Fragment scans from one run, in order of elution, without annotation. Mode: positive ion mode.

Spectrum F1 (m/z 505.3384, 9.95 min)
m=133.0892 i=0.58
m=206.1269 i=0.47
m=227.9576 i=0.49
m=331.2388 i=0.72
m=401.2423 i=0.55
m=437.2332 i=1.00
m=437.8312 i=0.56
m=438.2345 i=0.63
m=459.2130 i=0.47
m=503.2772 i=0.63

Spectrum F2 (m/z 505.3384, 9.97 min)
m=292.1511 i=0.57
m=320.8640 i=0.80
m=371.1688 i=0.56
m=373.2062 i=0.55
m=437.2296 i=0.95
m=439.7701 i=0.53
m=452.0879 i=0.53
m=468.2894 i=0.56
m=503.2908 i=1.00
m=505.3333 i=0.68

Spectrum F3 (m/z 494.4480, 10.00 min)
m=226.9514 i=1.00
m=242.2837 i=0.36
m=270.3109 i=0.30
m=272.3273 i=0.25
m=294.9337 i=0.30
m=305.1825 i=0.30
m=362.9221 i=0.35
m=365.9448 i=0.25
m=491.2504 i=0.32
m=492.5481 i=0.76

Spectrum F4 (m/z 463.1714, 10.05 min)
m=135.1269 i=0.55
m=151.1492 i=0.61
m=205.1969 i=0.56
m=232.0933 i=0.58
m=235.2420 i=0.53
m=242.2849 i=0.51
m=287.0815 i=0.62
m=333.3545 i=0.51
m=429.4442 i=1.00
m=447.4528 i=0.67

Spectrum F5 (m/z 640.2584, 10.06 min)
m=226.9496 i=0.23
m=345.2463 i=0.23
m=353.9050 i=0.22
m=464.2036 i=0.23
m=500.9164 i=0.23
m=505.4583 i=1.00
m=556.7651 i=0.24
m=570.3005 i=0.24
m=572.4913 i=0.23
m=601.8217 i=0.26

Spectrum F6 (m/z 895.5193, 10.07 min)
m=190.0224 i=0.07
m=226.9556 i=0.08
m=242.9297 i=0.07
m=405.3320 i=0.07
m=413.2651 i=0.44
m=414.2664 i=0.12
m=505.4583 i=1.00
m=506.4600 i=0.24
m=892.5419 i=0.09
m=892.5952 i=0.10

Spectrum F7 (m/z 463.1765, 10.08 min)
m=109.1006 i=0.62
m=133.0873 i=0.71
m=162.1330 i=0.61
m=233.0617 i=0.66
m=242.2440 i=0.59
m=311.2978 i=0.62
m=418.9800 i=0.63
m=429.4503 i=0.95
m=430.4422 i=0.95
m=461.2728 i=1.00

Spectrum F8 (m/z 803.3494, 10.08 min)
m=301.1421 i=0.11
m=409.2480 i=0.03
m=410.4734 i=0.08
m=411.4715 i=0.03
m=413.2667 i=1.00
m=414.2698 i=0.28
m=415.2680 i=0.05
m=430.9067 i=0.04
m=800.4829 i=0.04
m=801.4902 i=0.03

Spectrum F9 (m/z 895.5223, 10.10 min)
m=226.9491 i=0.11
m=265.9643 i=0.08
m=301.1474 i=0.14
m=413.2657 i=0.68
m=414.2726 i=0.19
m=415.2738 i=0.10
m=505.4592 i=1.00
m=506.4604 i=0.40
m=508.5762 i=0.27
m=818.8085 i=0.08

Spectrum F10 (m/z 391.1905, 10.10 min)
m=113.1368 i=0.06
m=149.0240 i=1.00
m=150.0286 i=0.17
m=152.0812 i=0.06
m=167.0345 i=0.36
m=184.8847 i=0.06
m=213.0595 i=0.06
m=349.0658 i=0.06
m=389.2627 i=0.08
m=391.1871 i=0.09

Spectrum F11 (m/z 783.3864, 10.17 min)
m=281.1713 i=0.01
m=301.1417 i=0.03
m=393.2980 i=1.00
m=394.3009 i=0.18
m=395.3043 i=0.03
m=413.2669 i=0.43
m=414.2710 i=0.13
m=415.2719 i=0.02

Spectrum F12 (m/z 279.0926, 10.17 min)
m=77.9037 i=0.06
m=121.0274 i=0.06
m=131.9602 i=0.06
m=146.0604 i=0.07
m=149.0238 i=1.00
m=150.0265 i=0.10
m=167.0355 i=0.17
m=193.9716 i=0.06
m=204.9832 i=0.06
m=224.0004 i=0.08

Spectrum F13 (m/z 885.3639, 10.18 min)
m=226.9525 i=0.04
m=301.1388 i=0.03
m=413.2661 i=0.40
m=414.2690 i=0.11
m=494.5652 i=0.20
m=495.2998 i=1.00
m=495.5712 i=0.06
m=496.3034 i=0.32
m=497.3023 i=0.08
m=498.8987 i=0.03

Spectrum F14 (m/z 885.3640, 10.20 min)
m=226.9498 i=0.05
m=362.9258 i=0.04
m=413.2650 i=0.48
m=414.2678 i=0.15
m=492.5380 i=0.04
m=494.5642 i=0.43
m=495.2993 i=1.00
m=495.5677 i=0.20
m=496.3015 i=0.43
m=497.3086 i=0.08

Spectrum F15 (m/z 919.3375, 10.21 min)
m=503.2404 i=0.12
m=525.3827 i=0.12
m=531.2361 i=0.30
m=532.2433 i=0.10
m=559.2349 i=0.13
m=591.2576 i=1.00
m=592.2609 i=0.36
m=593.2633 i=0.15
m=659.2844 i=0.15
m=677.2910 i=0.28

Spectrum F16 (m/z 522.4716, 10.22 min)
m=124.1305 i=0.42
m=130.1608 i=0.82
m=133.1078 i=0.39
m=136.1095 i=0.54
m=268.2964 i=0.61
m=320.8637 i=0.52
m=386.8629 i=0.35
m=413.2674 i=1.00
m=452.2747 i=0.38
m=520.3362 i=0.45

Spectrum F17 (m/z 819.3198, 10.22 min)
m=158.9647 i=0.02
m=226.9498 i=0.09
m=294.9462 i=0.02
m=362.9262 i=0.06
m=413.2578 i=0.02
m=429.2394 i=1.00
m=430.2422 i=0.24
m=430.9125 i=0.05
m=431.2411 i=0.11
m=432.2386 i=0.02

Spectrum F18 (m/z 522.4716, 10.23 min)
m=130.1592 i=0.42
m=226.7490 i=0.40
m=404.8274 i=0.56
m=413.2638 i=1.00
m=414.2657 i=0.61
m=451.3708 i=0.50
m=490.8127 i=0.56
m=506.5131 i=0.46
m=519.8041 i=0.48
m=520.2988 i=0.54

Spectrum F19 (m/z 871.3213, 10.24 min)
m=226.9511 i=0.03
m=301.1392 i=0.07
m=413.2665 i=1.00
m=414.2690 i=0.28
m=415.2753 i=0.07
m=480.5474 i=0.15
m=481.2514 i=0.10
m=481.5525 i=0.06
m=482.5299 i=0.04
m=803.5430 i=0.04

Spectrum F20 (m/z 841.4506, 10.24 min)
m=158.9633 i=0.17
m=226.9523 i=0.34
m=301.1409 i=0.18
m=413.2652 i=1.00
m=414.2686 i=0.24
m=415.2742 i=0.11
m=430.9101 i=0.13
m=451.3723 i=0.58
m=452.3763 i=0.34
m=455.2764 i=0.16

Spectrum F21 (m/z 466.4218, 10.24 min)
m=158.9633 i=0.51
m=265.9604 i=1.00
m=283.1735 i=0.52
m=344.8031 i=0.55
m=391.3115 i=0.53
m=428.1467 i=0.55
m=445.1047 i=0.48
m=463.2016 i=0.55
m=463.2954 i=0.49
m=463.7836 i=0.55

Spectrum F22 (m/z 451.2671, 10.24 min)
m=189.0170 i=0.03
m=204.9834 i=0.02
m=301.1456 i=0.03
m=393.2232 i=0.02
m=413.2658 i=1.00
m=413.3267 i=0.02
m=414.2668 i=0.18
m=448.2467 i=0.02
m=449.1941 i=0.02
m=449.2502 i=0.02

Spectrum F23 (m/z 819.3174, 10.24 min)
m=158.9626 i=0.10
m=226.9541 i=0.09
m=362.9249 i=0.09
m=413.2628 i=0.11
m=429.2397 i=1.00
m=430.2411 i=0.25
m=431.2396 i=0.24
m=432.2376 i=0.09
m=815.5173 i=0.13
m=816.5127 i=0.15

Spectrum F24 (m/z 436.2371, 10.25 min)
m=149.0219 i=1.00
m=167.0335 i=0.32
m=169.0319 i=0.17
m=184.8906 i=0.37
m=203.1298 i=0.17
m=320.8497 i=0.16
m=352.1479 i=0.24
m=419.1961 i=0.16
m=434.1304 i=0.18
m=434.2812 i=0.23

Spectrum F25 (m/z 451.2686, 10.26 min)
m=95.0887 i=0.07
m=171.0094 i=0.06
m=189.0471 i=0.06
m=243.9352 i=0.06
m=301.1399 i=0.07
m=306.1192 i=0.07
m=330.2372 i=0.06
m=413.2671 i=1.00
m=414.2737 i=0.20
m=431.2945 i=0.07

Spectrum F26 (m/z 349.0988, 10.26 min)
m=126.9425 i=0.65
m=149.0265 i=0.61
m=183.0184 i=0.55
m=218.9504 i=0.73
m=261.9584 i=0.59
m=281.9056 i=0.74
m=305.9173 i=0.51
m=347.1300 i=0.74
m=347.1623 i=1.00

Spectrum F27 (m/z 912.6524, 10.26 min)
m=226.9489 i=0.05
m=306.8867 i=0.05
m=413.2635 i=0.05
m=520.5796 i=0.04
m=522.5958 i=1.00
m=523.5992 i=0.36
m=524.5956 i=0.07
m=525.3934 i=0.11
m=531.2372 i=0.05
m=591.2810 i=0.04

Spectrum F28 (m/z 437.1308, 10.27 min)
m=149.0203 i=0.59
m=150.0303 i=0.68
m=188.0605 i=0.63
m=221.1795 i=0.54
m=316.2227 i=0.63
m=317.8953 i=0.56
m=320.8616 i=0.72
m=388.8469 i=0.54
m=434.2050 i=0.82
m=435.2100 i=1.00

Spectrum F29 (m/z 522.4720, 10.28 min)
m=242.9383 i=0.44
m=243.0158 i=0.39
m=265.9567 i=0.37
m=270.3224 i=0.42
m=318.9217 i=0.39
m=386.2296 i=0.37
m=435.1301 i=0.37
m=508.1272 i=0.39
m=519.3348 i=0.41
m=520.5757 i=1.00

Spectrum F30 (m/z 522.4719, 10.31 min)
m=134.0927 i=0.73
m=152.1133 i=0.66
m=164.1047 i=0.62
m=184.8872 i=1.00
m=270.3212 i=0.84
m=313.6763 i=0.66
m=320.9509 i=0.65
m=485.7995 i=0.63
m=520.3627 i=0.76
m=520.5847 i=0.67

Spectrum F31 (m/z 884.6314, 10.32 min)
m=217.1080 i=0.11
m=226.9528 i=0.24
m=230.1482 i=0.12
m=243.9384 i=0.15
m=362.9299 i=0.11
m=403.2395 i=0.12
m=494.5646 i=1.00
m=495.5673 i=0.79
m=496.5747 i=0.13
m=815.5163 i=0.25

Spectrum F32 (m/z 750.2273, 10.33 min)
m=226.9505 i=0.08
m=265.9580 i=0.05
m=413.2629 i=0.04
m=488.2453 i=0.04
m=693.3430 i=0.06
m=709.3793 i=1.00
m=710.3837 i=0.56
m=711.3796 i=0.79
m=712.3833 i=0.24
m=713.3818 i=0.06

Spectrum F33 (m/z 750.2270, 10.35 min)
m=226.9469 i=0.07
m=320.8596 i=0.04
m=441.2940 i=0.06
m=653.3161 i=0.04
m=695.3445 i=0.06
m=709.3812 i=1.00
m=710.3815 i=0.58
m=711.3787 i=0.50
m=712.3801 i=0.23
m=713.3713 i=0.07

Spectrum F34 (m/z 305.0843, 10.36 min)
m=113.0585 i=0.59
m=157.1192 i=0.47
m=230.1388 i=0.54
m=237.8622 i=0.44
m=270.7141 i=0.52
m=288.8884 i=0.75
m=303.1099 i=1.00
m=303.1407 i=0.82
m=303.1940 i=0.54

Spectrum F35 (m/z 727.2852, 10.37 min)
m=226.9537 i=0.06
m=301.1395 i=0.17
m=302.1423 i=0.06
m=338.9665 i=0.06
m=413.2669 i=1.00
m=414.2668 i=0.37
m=415.2695 i=0.08
m=417.2745 i=0.06
m=524.8225 i=0.11
m=725.5043 i=0.06

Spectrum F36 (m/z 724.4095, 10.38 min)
m=189.0168 i=0.09
m=226.9510 i=0.06
m=257.1456 i=0.06
m=265.9644 i=0.07
m=301.1403 i=0.07
m=410.4647 i=0.06
m=413.2658 i=1.00
m=414.2702 i=0.24
m=524.8206 i=0.08
m=545.6635 i=0.06

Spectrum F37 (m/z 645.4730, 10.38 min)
m=158.9649 i=0.20
m=215.1416 i=0.12
m=334.3064 i=1.00
m=334.3473 i=0.12
m=335.3123 i=0.55
m=336.3189 i=0.14
m=442.8678 i=0.13
m=510.8570 i=0.13
m=643.3607 i=0.17
m=643.4456 i=0.13

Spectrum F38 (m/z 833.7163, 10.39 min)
m=158.9616 i=0.13
m=187.0737 i=0.09
m=226.9525 i=0.24
m=414.2610 i=0.11
m=522.5959 i=1.00
m=523.5997 i=0.35
m=524.6074 i=0.10
m=566.8835 i=0.18
m=771.4876 i=0.09
m=831.4880 i=0.09

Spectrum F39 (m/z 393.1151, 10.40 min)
m=149.0247 i=1.00
m=150.0255 i=0.13
m=167.0336 i=0.25
m=168.0344 i=0.12
m=184.8995 i=0.13
m=226.9555 i=0.20
m=310.1047 i=0.14
m=324.3284 i=0.12
m=390.1897 i=0.13
m=391.3117 i=0.12

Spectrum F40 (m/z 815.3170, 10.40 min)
m=133.9795 i=0.39
m=216.9258 i=0.40
m=226.9520 i=0.90
m=265.9577 i=0.59
m=413.2589 i=0.61
m=414.2678 i=0.60
m=427.2826 i=1.00
m=428.2778 i=0.58
m=430.9075 i=0.46
m=811.3305 i=0.44

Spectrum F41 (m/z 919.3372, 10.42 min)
m=226.9527 i=0.12
m=531.2341 i=0.20
m=559.2330 i=0.11
m=591.2567 i=1.00
m=592.2626 i=0.32
m=593.2633 i=0.16
m=659.2853 i=0.12
m=660.2955 i=0.12
m=677.2958 i=0.19
m=678.3016 i=0.11

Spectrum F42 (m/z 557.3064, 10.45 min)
m=226.9543 i=1.00
m=255.1390 i=0.66
m=282.8118 i=0.73
m=285.9330 i=0.63
m=403.2231 i=0.82
m=427.2369 i=0.84
m=476.9134 i=0.97
m=491.1653 i=0.69
m=555.3085 i=0.99
m=555.3826 i=0.91

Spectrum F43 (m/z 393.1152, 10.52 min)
m=149.0226 i=1.00
m=150.0265 i=0.55
m=158.9665 i=0.49
m=195.1149 i=0.36
m=198.9589 i=0.39
m=305.1575 i=0.37
m=306.8856 i=0.36
m=311.0835 i=0.37
m=377.3246 i=0.37
m=391.3072 i=0.52

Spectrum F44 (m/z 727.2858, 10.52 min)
m=226.9509 i=0.94
m=252.8919 i=0.61
m=294.9342 i=0.60
m=310.2101 i=0.56
m=320.8630 i=0.99
m=339.3258 i=0.55
m=388.0896 i=0.55
m=442.8734 i=1.00
m=507.3513 i=0.63
m=592.8129 i=0.67

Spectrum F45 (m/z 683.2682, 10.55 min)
m=226.9499 i=0.83
m=311.1119 i=0.71
m=362.9455 i=0.80
m=372.8846 i=0.73
m=403.1159 i=0.73
m=426.9205 i=0.67
m=447.9127 i=0.64
m=613.3331 i=0.91
m=679.4680 i=0.64
m=681.4058 i=1.00

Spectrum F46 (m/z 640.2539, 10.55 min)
m=227.9565 i=0.78
m=244.9527 i=0.58
m=364.9323 i=0.70
m=434.8482 i=0.60
m=506.9261 i=0.62
m=507.1187 i=0.56
m=511.9391 i=0.60
m=636.9764 i=0.57
m=637.4719 i=1.00
m=638.3973 i=0.61

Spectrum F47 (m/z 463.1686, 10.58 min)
m=144.0729 i=0.46
m=148.0753 i=0.31
m=158.9601 i=0.30
m=215.0771 i=0.28
m=226.9510 i=1.00
m=237.1381 i=0.27
m=272.1108 i=0.28
m=307.1188 i=0.28
m=348.0585 i=0.28
m=389.2127 i=0.40

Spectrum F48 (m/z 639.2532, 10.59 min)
m=173.0191 i=0.53
m=226.9539 i=0.77
m=230.0423 i=0.53
m=284.2762 i=0.55
m=352.9025 i=0.53
m=430.9088 i=0.55
m=508.3246 i=0.49
m=569.3090 i=1.00
m=576.3241 i=0.47
m=635.8862 i=0.51

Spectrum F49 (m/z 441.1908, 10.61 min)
m=122.0971 i=0.44
m=164.9226 i=0.51
m=226.9474 i=0.40
m=232.1241 i=0.44
m=315.1706 i=0.43
m=351.1891 i=0.62
m=371.1614 i=0.40
m=439.2371 i=1.00
m=439.2803 i=0.64
m=439.5091 i=0.40

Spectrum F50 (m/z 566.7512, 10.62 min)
m=129.9924 i=0.24
m=158.9657 i=0.67
m=226.9509 i=1.00
m=317.9631 i=0.13
m=362.9232 i=0.86
m=405.9659 i=0.15
m=430.9187 i=0.33
m=433.3931 i=0.14
m=499.8936 i=0.14
m=563.3508 i=0.14

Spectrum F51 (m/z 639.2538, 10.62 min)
m=145.9884 i=0.60
m=158.9627 i=1.00
m=228.9934 i=0.56
m=265.9682 i=0.57
m=283.2643 i=0.77
m=311.2948 i=0.68
m=333.9441 i=0.56
m=368.9409 i=0.59
m=430.9228 i=0.57
m=637.3521 i=0.60

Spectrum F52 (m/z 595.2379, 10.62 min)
m=177.1114 i=0.50
m=226.9599 i=1.00
m=253.8853 i=0.53
m=388.8497 i=0.64
m=392.9395 i=0.53
m=456.8332 i=0.62
m=525.2819 i=0.81
m=534.6101 i=0.45
m=593.3135 i=0.56
m=593.4228 i=0.93

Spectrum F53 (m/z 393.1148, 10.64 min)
m=120.9889 i=0.45
m=149.0229 i=1.00
m=167.0334 i=0.53
m=185.8835 i=0.48
m=226.9521 i=0.54
m=282.8723 i=0.80
m=320.9901 i=0.53
m=390.1865 i=0.55
m=390.2801 i=0.49
m=391.1933 i=0.52

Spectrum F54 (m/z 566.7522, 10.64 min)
m=158.9649 i=0.68
m=226.9501 i=1.00
m=294.9384 i=0.37
m=362.9262 i=0.98
m=363.9240 i=0.47
m=364.9322 i=0.27
m=379.2721 i=0.24
m=430.9156 i=0.28
m=497.0317 i=0.22
m=524.3294 i=0.36

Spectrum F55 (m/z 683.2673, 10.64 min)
m=226.9502 i=1.00
m=265.7960 i=0.61
m=379.9204 i=0.62
m=472.9150 i=0.81
m=500.7257 i=0.61
m=573.8906 i=0.62
m=581.9283 i=0.57
m=613.3389 i=0.61
m=679.4698 i=0.94
m=680.4787 i=0.58

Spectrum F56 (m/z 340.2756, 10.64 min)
m=145.9642 i=0.92
m=215.0426 i=1.00
m=227.1508 i=0.83
m=254.9866 i=0.77
m=258.8465 i=0.73
m=282.2935 i=0.96
m=338.2089 i=0.81
m=338.2382 i=0.90

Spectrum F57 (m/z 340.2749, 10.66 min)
m=156.1379 i=0.77
m=184.8900 i=0.79
m=204.9546 i=0.63
m=272.9784 i=0.61
m=273.1799 i=0.81
m=297.0981 i=1.00
m=305.1690 i=0.77
m=323.2041 i=0.82
m=338.3402 i=0.67
m=340.2700 i=0.84

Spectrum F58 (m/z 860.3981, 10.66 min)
m=106.9802 i=0.09
m=226.9490 i=0.15
m=362.9327 i=0.14
m=388.8489 i=0.12
m=430.9109 i=0.14
m=441.2968 i=1.00
m=442.3021 i=0.26
m=443.3065 i=0.10
m=522.5961 i=0.21
m=524.8341 i=0.11

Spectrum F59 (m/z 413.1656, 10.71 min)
m=158.9685 i=0.95
m=188.1180 i=0.91
m=213.0162 i=0.82
m=252.8778 i=0.96
m=271.1636 i=0.98
m=272.1575 i=0.78
m=291.0410 i=0.86
m=294.1764 i=1.00
m=398.1920 i=0.78
m=411.2520 i=0.96

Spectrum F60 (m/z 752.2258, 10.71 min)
m=129.9846 i=0.09
m=226.9585 i=0.14
m=336.2611 i=0.07
m=362.9370 i=0.07
m=684.4276 i=0.07
m=693.3518 i=0.13
m=709.3781 i=1.00
m=710.3809 i=0.37
m=711.3766 i=0.75
m=712.3828 i=0.32

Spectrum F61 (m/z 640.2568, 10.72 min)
m=226.9464 i=0.85
m=230.9823 i=0.68
m=265.1573 i=0.68
m=273.1796 i=0.63
m=311.2932 i=0.71
m=440.8410 i=0.54
m=572.5001 i=1.00
m=573.4995 i=0.74
m=637.3930 i=0.62
m=637.4760 i=0.67

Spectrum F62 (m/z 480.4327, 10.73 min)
m=228.2333 i=0.14
m=256.2624 i=0.14
m=317.1296 i=0.12
m=414.2745 i=0.18
m=440.1787 i=0.13
m=441.2970 i=1.00
m=442.2990 i=0.63
m=477.1530 i=0.11
m=477.2284 i=0.12
m=478.2951 i=0.13

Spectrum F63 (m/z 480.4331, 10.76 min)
m=242.2847 i=0.10
m=340.3643 i=0.07
m=376.3745 i=0.08
m=396.7315 i=0.07
m=413.2650 i=0.07
m=441.2988 i=1.00
m=442.2985 i=0.39
m=477.3657 i=0.08
m=478.3046 i=0.07
m=478.5255 i=0.09

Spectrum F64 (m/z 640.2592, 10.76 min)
m=226.9483 i=0.74
m=265.9613 i=0.65
m=389.1884 i=0.48
m=453.1944 i=0.42
m=505.7928 i=0.42
m=569.3082 i=0.45
m=572.4961 i=1.00
m=574.4960 i=0.41
m=620.6769 i=0.42
m=637.4684 i=0.52

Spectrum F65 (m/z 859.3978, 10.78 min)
m=226.9500 i=0.04
m=430.9184 i=0.03
m=441.2967 i=1.00
m=442.2999 i=0.26
m=443.3025 i=0.03
m=466.5567 i=0.01
m=518.7382 i=0.01
m=522.5997 i=0.02
m=728.7849 i=0.01
m=855.5911 i=0.01

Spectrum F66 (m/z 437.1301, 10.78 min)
m=149.0240 i=0.47
m=184.8928 i=0.50
m=275.1498 i=0.44
m=302.1002 i=0.49
m=320.8711 i=1.00
m=379.2060 i=0.51
m=397.2231 i=0.50
m=434.1178 i=0.46
m=434.3708 i=0.66
m=435.2111 i=0.46

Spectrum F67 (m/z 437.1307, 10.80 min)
m=130.9879 i=0.82
m=184.8902 i=0.59
m=256.3005 i=1.00
m=268.2996 i=0.70
m=320.8590 i=0.93
m=371.1530 i=0.56
m=435.2919 i=0.93
m=435.3205 i=0.62
m=435.3657 i=0.64
m=437.1291 i=0.59

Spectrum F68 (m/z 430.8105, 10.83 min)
m=158.9684 i=0.31
m=163.0314 i=0.07
m=184.8918 i=0.07
m=191.1819 i=0.08
m=226.9505 i=1.00
m=228.9148 i=0.08
m=281.8986 i=0.08
m=367.1153 i=0.07
m=397.2389 i=0.08
m=415.2504 i=0.09

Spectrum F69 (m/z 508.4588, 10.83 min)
m=141.0506 i=0.15
m=185.1542 i=0.15
m=226.9509 i=0.21
m=306.8952 i=0.20
m=349.1589 i=0.15
m=391.0948 i=0.17
m=438.2479 i=0.27
m=441.2975 i=1.00
m=442.2955 i=0.22
m=505.5018 i=0.17

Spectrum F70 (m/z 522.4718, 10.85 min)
m=270.3156 i=0.86
m=271.3202 i=0.47
m=321.8610 i=0.46
m=388.8487 i=0.63
m=441.2957 i=0.83
m=442.2997 i=1.00
m=480.5114 i=0.50
m=519.8301 i=0.45
m=520.3566 i=0.43
m=520.5853 i=0.86

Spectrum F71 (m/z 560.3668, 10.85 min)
m=151.0329 i=0.53
m=184.8927 i=0.47
m=374.1697 i=0.44
m=378.1467 i=0.48
m=393.2039 i=0.44
m=422.8637 i=0.44
m=495.2944 i=0.56
m=515.3422 i=0.56
m=558.3737 i=0.61
m=558.4343 i=1.00

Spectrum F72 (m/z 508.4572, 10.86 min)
m=166.0876 i=0.16
m=197.9752 i=0.13
m=290.8035 i=0.16
m=306.8970 i=0.25
m=375.8617 i=0.13
m=407.2542 i=0.13
m=433.7578 i=0.13
m=438.2484 i=0.13
m=441.2983 i=1.00
m=442.2955 i=0.36

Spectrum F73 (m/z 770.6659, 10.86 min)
m=158.9585 i=0.33
m=226.9510 i=1.00
m=294.9429 i=0.34
m=362.9282 i=0.48
m=441.2988 i=0.25
m=498.9006 i=0.61
m=566.8922 i=0.23
m=634.8723 i=0.83
m=635.8726 i=0.26
m=702.8709 i=0.24

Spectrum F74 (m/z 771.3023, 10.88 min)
m=90.9754 i=0.24
m=158.9676 i=0.18
m=226.9508 i=1.00
m=364.8961 i=0.14
m=430.9108 i=0.62
m=431.9193 i=0.18
m=441.2961 i=0.22
m=498.9109 i=0.52
m=566.8785 i=0.41
m=769.4847 i=0.23

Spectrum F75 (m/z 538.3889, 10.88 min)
m=226.9507 i=0.07
m=252.2685 i=0.14
m=264.2678 i=1.00
m=265.2726 i=0.19
m=282.2782 i=0.33
m=490.4897 i=0.07
m=492.5461 i=0.09
m=520.5080 i=0.49
m=521.5137 i=0.40
m=522.5167 i=0.09

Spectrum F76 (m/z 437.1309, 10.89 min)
m=167.0323 i=0.59
m=218.0792 i=0.56
m=256.8741 i=0.60
m=320.8594 i=1.00
m=369.8999 i=0.65
m=371.1650 i=0.75
m=419.2201 i=0.63
m=433.7357 i=0.68
m=434.2506 i=0.64
m=434.7476 i=0.63

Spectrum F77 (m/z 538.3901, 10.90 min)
m=252.2670 i=0.09
m=264.2682 i=1.00
m=265.2732 i=0.18
m=265.9615 i=0.15
m=282.2770 i=0.11
m=502.4973 i=0.09
m=520.5070 i=0.44
m=521.5103 i=0.42
m=522.5115 i=0.11
m=536.5960 i=0.11

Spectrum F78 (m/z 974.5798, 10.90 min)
m=158.9624 i=0.20
m=226.9511 i=0.63
m=362.9279 i=0.19
m=430.9091 i=0.31
m=441.3014 i=0.17
m=494.5578 i=0.17
m=560.4974 i=1.00
m=561.5053 i=0.25
m=702.8530 i=0.31
m=838.8336 i=0.21

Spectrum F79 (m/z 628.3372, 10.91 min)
m=226.9526 i=0.11
m=227.8888 i=0.07
m=232.1264 i=0.08
m=283.2600 i=0.07
m=441.3037 i=0.07
m=560.4993 i=1.00
m=561.5015 i=0.34
m=562.5051 i=0.14
m=586.8583 i=0.10
m=626.4966 i=0.12

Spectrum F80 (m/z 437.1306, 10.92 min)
m=184.8867 i=0.80
m=186.8856 i=0.43
m=235.0981 i=0.49
m=252.8758 i=0.65
m=266.0158 i=0.62
m=302.7155 i=0.54
m=315.1115 i=0.47
m=320.8633 i=1.00
m=375.2662 i=0.43
m=435.3620 i=0.46

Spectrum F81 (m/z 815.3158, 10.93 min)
m=158.9615 i=0.86
m=226.9481 i=0.79
m=269.8631 i=0.58
m=279.1150 i=0.62
m=339.9780 i=0.53
m=384.8259 i=0.56
m=430.9064 i=1.00
m=508.8397 i=0.53
m=615.3073 i=0.65
m=813.5147 i=0.55

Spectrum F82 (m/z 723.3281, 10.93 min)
m=165.0217 i=0.54
m=187.0570 i=0.59
m=226.9500 i=0.89
m=227.9577 i=1.00
m=362.9271 i=0.53
m=430.9225 i=0.74
m=448.8904 i=0.55
m=641.3518 i=0.74
m=685.4389 i=0.74
m=721.5026 i=0.66

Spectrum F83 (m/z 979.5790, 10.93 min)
m=226.9500 i=0.59
m=227.9534 i=0.11
m=265.9606 i=0.17
m=362.9217 i=0.12
m=430.9162 i=0.19
m=441.2937 i=0.79
m=560.4986 i=1.00
m=561.5017 i=0.40
m=562.5065 i=0.22
m=702.8611 i=0.13

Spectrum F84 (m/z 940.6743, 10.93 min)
m=226.9507 i=0.37
m=294.9424 i=0.10
m=362.9225 i=0.10
m=430.9069 i=0.11
m=520.5653 i=0.12
m=522.5915 i=1.00
m=523.5956 i=0.34
m=561.5362 i=0.12
m=770.8421 i=0.09
m=809.8680 i=0.09

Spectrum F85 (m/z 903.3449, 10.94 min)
m=226.9505 i=1.00
m=362.9244 i=0.73
m=430.9069 i=0.19
m=480.5471 i=0.21
m=559.2377 i=0.19
m=560.5016 i=0.48
m=634.8780 i=0.30
m=702.8616 i=0.20
m=853.5317 i=0.18
m=886.5538 i=0.17

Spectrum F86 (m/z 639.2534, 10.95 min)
m=158.9715 i=0.60
m=265.9707 i=0.60
m=284.9374 i=0.64
m=310.3185 i=0.67
m=336.9248 i=0.73
m=339.7545 i=0.67
m=405.2233 i=0.67
m=431.9388 i=0.68
m=569.3143 i=1.00
m=635.9057 i=0.72

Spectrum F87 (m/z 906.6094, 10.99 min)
m=158.9613 i=0.19
m=226.9480 i=0.75
m=265.9617 i=0.25
m=430.9183 i=0.29
m=634.8762 i=0.25
m=702.8599 i=0.25
m=770.8558 i=0.20
m=886.5623 i=0.18
m=903.5609 i=1.00
m=904.5687 i=0.68

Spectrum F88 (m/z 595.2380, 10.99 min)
m=173.0815 i=0.33
m=226.9510 i=1.00
m=254.2793 i=0.32
m=255.3068 i=0.38
m=351.2659 i=0.42
m=389.8509 i=0.58
m=525.2883 i=0.53
m=545.8295 i=0.33
m=592.4901 i=0.38
m=593.3293 i=0.43

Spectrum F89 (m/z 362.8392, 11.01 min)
m=149.0289 i=0.10
m=158.9639 i=0.72
m=159.9671 i=0.10
m=226.9531 i=1.00
m=261.1087 i=0.11
m=360.3310 i=0.09
m=361.0699 i=0.09
m=361.1423 i=0.23
m=361.1825 i=0.22
m=361.2590 i=0.13

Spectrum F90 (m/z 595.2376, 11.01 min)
m=184.8893 i=0.39
m=226.9480 i=0.93
m=252.2545 i=0.41
m=253.0707 i=0.36
m=363.9308 i=0.39
m=388.8442 i=0.45
m=403.0115 i=0.36
m=469.6744 i=0.40
m=525.3005 i=1.00
m=593.3281 i=0.39

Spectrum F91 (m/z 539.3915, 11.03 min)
m=208.2061 i=0.18
m=252.2683 i=0.17
m=264.2692 i=1.00
m=265.2709 i=0.32
m=265.9623 i=0.19
m=282.2791 i=0.25
m=520.5095 i=0.70
m=536.5826 i=0.24
m=536.6191 i=0.23
m=537.5715 i=0.24

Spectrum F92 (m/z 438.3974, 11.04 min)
m=102.8890 i=0.83
m=142.1663 i=0.77
m=149.0364 i=0.85
m=200.1035 i=0.82
m=212.2386 i=0.78
m=222.2318 i=0.80
m=243.2863 i=0.78
m=300.1667 i=0.97
m=310.9930 i=0.78
m=372.1629 i=1.00

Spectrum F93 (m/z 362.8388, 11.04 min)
m=90.9811 i=0.17
m=158.9635 i=0.28
m=221.1117 i=0.09
m=226.9505 i=1.00
m=227.9496 i=0.17
m=360.1180 i=0.09
m=360.1671 i=0.10
m=361.1158 i=0.13
m=361.1537 i=0.18
m=361.2255 i=0.09

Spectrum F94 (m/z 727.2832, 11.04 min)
m=136.1053 i=0.52
m=187.0904 i=0.62
m=206.0707 i=0.50
m=226.9511 i=1.00
m=252.8757 i=0.98
m=524.8237 i=0.88
m=641.3746 i=0.57
m=685.4353 i=0.93
m=725.4143 i=0.55
m=725.4569 i=0.73

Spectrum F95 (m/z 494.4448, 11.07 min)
m=226.9521 i=0.67
m=329.1606 i=0.19
m=395.7415 i=0.14
m=452.4876 i=0.19
m=455.3134 i=1.00
m=456.3126 i=0.73
m=457.3167 i=0.17
m=463.2696 i=0.14
m=491.3532 i=0.16
m=492.5503 i=0.25

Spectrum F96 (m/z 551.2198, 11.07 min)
m=158.9610 i=0.60
m=172.0678 i=0.41
m=218.9742 i=0.43
m=366.9138 i=0.49
m=465.2428 i=0.42
m=481.2585 i=0.76
m=482.2676 i=1.00
m=482.3070 i=0.46
m=534.5644 i=0.57
m=548.5978 i=0.40

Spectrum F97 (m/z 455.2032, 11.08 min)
m=329.1280 i=0.31
m=329.1695 i=0.46
m=413.2690 i=0.37
m=414.2739 i=0.36
m=419.2461 i=0.30
m=452.4816 i=1.00
m=452.5467 i=0.31
m=453.2111 i=0.36
m=453.2876 i=0.78
m=453.4948 i=0.61

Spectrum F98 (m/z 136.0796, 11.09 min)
m=86.1160 i=0.22
m=90.0532 i=0.26
m=103.0545 i=0.23
m=106.0669 i=0.59
m=107.0710 i=0.57
m=108.0678 i=0.27
m=120.0763 i=0.26
m=121.0878 i=1.00
m=122.0889 i=0.26

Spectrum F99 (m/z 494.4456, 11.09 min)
m=294.9688 i=0.11
m=362.9244 i=0.18
m=452.4848 i=0.14
m=453.2837 i=0.10
m=455.3130 i=1.00
m=456.3127 i=0.29
m=457.3240 i=0.12
m=492.3325 i=0.11
m=492.5539 i=0.10
m=492.7967 i=0.12

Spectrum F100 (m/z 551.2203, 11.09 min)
m=142.9361 i=0.60
m=244.1250 i=0.59
m=254.1421 i=0.70
m=257.2800 i=0.59
m=268.2873 i=0.57
m=362.9180 i=0.90
m=482.2743 i=0.62
m=531.4945 i=0.71
m=548.3920 i=1.00
m=549.5578 i=0.63

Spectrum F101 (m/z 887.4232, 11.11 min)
m=162.1005 i=0.09
m=226.9499 i=0.43
m=234.1604 i=0.08
m=362.9243 i=0.14
m=430.9187 i=0.16
m=438.5041 i=0.08
m=455.3138 i=1.00
m=456.3206 i=0.46
m=498.8934 i=0.09
m=884.8301 i=0.09

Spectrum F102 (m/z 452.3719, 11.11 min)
m=189.0092 i=0.59
m=257.2708 i=0.76
m=273.0944 i=0.84
m=301.1469 i=0.68
m=315.1590 i=0.76
m=327.3869 i=0.60
m=355.1690 i=0.56
m=404.2359 i=0.59
m=405.2102 i=0.63
m=413.2735 i=1.00

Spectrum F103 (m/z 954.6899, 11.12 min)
m=158.9637 i=0.22
m=226.9535 i=0.12
m=430.9090 i=0.14
m=455.3140 i=0.17
m=456.3214 i=0.13
m=520.5769 i=0.14
m=522.5967 i=1.00
m=522.7445 i=0.09
m=523.6006 i=0.25
m=524.6089 i=0.09

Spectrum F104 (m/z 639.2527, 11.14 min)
m=226.9502 i=0.77
m=227.9524 i=0.58
m=232.9843 i=0.50
m=265.9633 i=0.67
m=283.2665 i=0.63
m=293.1769 i=0.45
m=294.9460 i=0.49
m=455.3155 i=0.46
m=569.3080 i=1.00
m=637.3849 i=0.59

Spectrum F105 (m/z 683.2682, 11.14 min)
m=158.9634 i=0.69
m=197.9722 i=0.75
m=226.9510 i=1.00
m=227.9623 i=0.69
m=419.3225 i=0.70
m=503.3120 i=0.77
m=515.4033 i=0.72
m=618.4380 i=0.99
m=627.4985 i=0.73
m=681.2117 i=0.73

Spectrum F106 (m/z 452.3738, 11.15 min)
m=149.0241 i=0.73
m=185.1246 i=0.68
m=228.2288 i=1.00
m=256.2645 i=0.53
m=257.2831 i=0.64
m=323.3298 i=0.55
m=329.1831 i=0.71
m=385.1824 i=0.63
m=405.2241 i=0.64
m=436.2271 i=0.60

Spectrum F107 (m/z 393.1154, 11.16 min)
m=142.1232 i=0.52
m=149.0201 i=0.43
m=158.9633 i=1.00
m=167.9932 i=0.40
m=226.9516 i=0.38
m=229.0652 i=0.43
m=265.9676 i=0.37
m=289.1287 i=0.50
m=350.1449 i=0.41
m=391.1837 i=0.52

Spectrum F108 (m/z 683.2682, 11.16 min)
m=149.1381 i=0.43
m=155.0679 i=0.46
m=158.9632 i=0.77
m=226.9502 i=1.00
m=247.2065 i=0.54
m=320.8649 i=0.41
m=495.2446 i=0.52
m=549.5010 i=0.41
m=679.4734 i=0.43
m=681.4343 i=0.47

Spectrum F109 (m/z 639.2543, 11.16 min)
m=122.0968 i=0.28
m=158.9685 i=0.36
m=226.9544 i=0.41
m=227.9539 i=0.39
m=268.2575 i=0.31
m=283.2603 i=0.28
m=284.2628 i=0.42
m=401.9411 i=0.31
m=501.8792 i=0.28
m=569.3168 i=1.00

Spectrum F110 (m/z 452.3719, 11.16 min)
m=175.0143 i=0.39
m=228.2310 i=1.00
m=259.1377 i=0.38
m=314.9744 i=0.43
m=318.8645 i=0.39
m=337.8499 i=0.58
m=384.6899 i=0.45
m=413.2649 i=0.42
m=414.2823 i=0.75
m=450.4908 i=0.40

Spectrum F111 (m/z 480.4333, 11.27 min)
m=141.1617 i=0.12
m=311.6984 i=0.11
m=370.8390 i=0.11
m=441.2959 i=1.00
m=442.3022 i=0.28
m=450.4641 i=0.14
m=467.1331 i=0.11
m=474.3008 i=0.13
m=477.3108 i=0.15
m=478.7889 i=0.17

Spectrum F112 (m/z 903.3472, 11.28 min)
m=226.9513 i=1.00
m=362.9232 i=0.27
m=363.9270 i=0.15
m=430.9190 i=0.22
m=455.3280 i=0.13
m=498.9023 i=0.13
m=566.8896 i=0.13
m=634.8792 i=0.17
m=702.8587 i=0.34
m=770.8524 i=0.13

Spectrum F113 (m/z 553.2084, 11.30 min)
m=352.8857 i=0.05
m=441.2165 i=0.11
m=442.2148 i=0.12
m=465.2394 i=0.05
m=497.2772 i=1.00
m=497.3801 i=0.05
m=498.2800 i=0.42
m=550.5640 i=0.05
m=550.6296 i=0.22
m=551.3520 i=0.62

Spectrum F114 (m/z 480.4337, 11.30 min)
m=171.0587 i=0.40
m=209.0378 i=0.39
m=266.1008 i=0.38
m=312.0742 i=0.41
m=367.1991 i=0.37
m=414.2920 i=0.40
m=441.2930 i=1.00
m=443.2944 i=0.37
m=478.2500 i=0.37
m=478.7796 i=0.69

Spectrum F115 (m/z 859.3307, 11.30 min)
m=226.9501 i=1.00
m=228.9478 i=0.43
m=294.9482 i=0.60
m=362.9167 i=0.64
m=438.5023 i=0.58
m=441.2945 i=0.97
m=442.3072 i=0.75
m=565.2456 i=0.44
m=695.4922 i=0.50
m=726.8195 i=0.44

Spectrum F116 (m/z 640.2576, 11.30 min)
m=108.0806 i=0.52
m=122.0990 i=0.52
m=135.0020 i=0.58
m=226.9510 i=0.54
m=283.2611 i=0.55
m=391.2128 i=0.52
m=569.3249 i=0.65
m=636.5137 i=1.00
m=637.5183 i=0.68
m=638.5187 i=0.52

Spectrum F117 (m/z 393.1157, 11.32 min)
m=134.1026 i=1.00
m=135.1038 i=0.54
m=149.0205 i=0.84
m=158.9645 i=0.91
m=167.0362 i=0.60
m=226.9545 i=0.99
m=258.1198 i=0.47
m=323.2578 i=0.80
m=326.0333 i=0.62
m=391.1917 i=0.95

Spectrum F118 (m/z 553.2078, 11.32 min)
m=121.9759 i=0.07
m=124.0862 i=0.07
m=255.2820 i=0.07
m=352.8936 i=0.08
m=417.7382 i=0.08
m=497.2770 i=0.45
m=498.2857 i=0.25
m=550.6210 i=0.18
m=551.3564 i=1.00
m=551.6287 i=0.12

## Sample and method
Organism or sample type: Cyanobacteria
Mass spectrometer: maXis
Preparation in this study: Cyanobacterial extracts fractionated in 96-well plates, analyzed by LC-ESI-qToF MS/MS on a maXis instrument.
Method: LC-ESI-qToF MS/MS, maXis
Study: Cyanobacteria
